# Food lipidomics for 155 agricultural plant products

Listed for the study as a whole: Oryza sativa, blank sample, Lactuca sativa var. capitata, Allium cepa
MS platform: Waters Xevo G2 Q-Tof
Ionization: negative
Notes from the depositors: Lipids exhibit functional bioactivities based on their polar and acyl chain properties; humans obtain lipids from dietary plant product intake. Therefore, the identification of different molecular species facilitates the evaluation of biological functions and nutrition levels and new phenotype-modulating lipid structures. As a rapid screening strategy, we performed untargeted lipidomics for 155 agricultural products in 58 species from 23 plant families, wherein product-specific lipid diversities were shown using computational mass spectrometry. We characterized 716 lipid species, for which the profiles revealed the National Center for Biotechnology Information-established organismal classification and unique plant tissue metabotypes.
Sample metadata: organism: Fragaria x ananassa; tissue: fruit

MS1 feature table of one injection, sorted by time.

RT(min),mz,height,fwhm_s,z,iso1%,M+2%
4.71,1262.733,2.7e2,5,-,-,-
4.71,1288.740,1.6e2,2,-,-,-
4.71,136.044,1.5e2,5,-,-,-
4.71,191.019,3.6e2,1,-,-,-
4.71,320.716,2.7e2,6,-,-,-
4.71,123.052,1.7e2,4,-,-,-
4.71,367.351,1.6e2,2,-,-,-
4.72,882.563,4.9e2,3,1,55,15
4.72,691.432,2.5e2,6,-,-,-
4.72,159.979,2.5e2,3,-,-,-
4.72,182.834,1.9e2,2,-,-,-
4.72,142.042,2.2e2,2,-,-,-
4.72,833.601,1.8e2,3,-,-,-
4.73,812.541,2.7e2,9,-,-,-
4.73,794.555,2.6e2,4,-,-,-
4.73,945.579,1.8e2,2,-,-,-
4.74,822.553,4.3e2,4,-,-,-
4.74,629.871,4.1e2,2,-,-,-
4.74,1261.712,3.6e2,3,-,-,-
4.74,670.457,3.6e2,3,-,-,-
4.74,543.438,3.4e2,2,-,-,-
4.74,1274.720,1.7e2,3,-,-,-
4.74,137.007,9.7e1,3,-,-,-
4.74,818.560,4.1e2,1,-,-,-
4.74,826.560,3.7e2,3,-,-,-
4.74,673.480,2.0e2,3,-,-,-
4.74,846.563,1.8e2,2,-,-,-
4.75,795.557,3.9e2,3,-,-,-
4.75,848.591,3.4e2,3,-,-,-
4.75,857.594,1.8e2,2,-,-,-
4.75,714.506,3.9e2,2,-,-,-
4.75,111.007,2.3e2,1,-,-,-
4.75,121.042,2.6e2,4,-,-,-
4.75,833.595,2.4e2,2,-,-,-
4.75,813.535,1.8e2,2,-,-,-
4.76,856.621,3.9e2,2,-,-,-
4.76,914.586,1.9e2,3,-,-,-
4.76,555.444,1.4e2,2,-,-,-
4.76,631.363,1.1e2,3,-,-,-
4.76,738.508,1.0e2,2,-,-,-
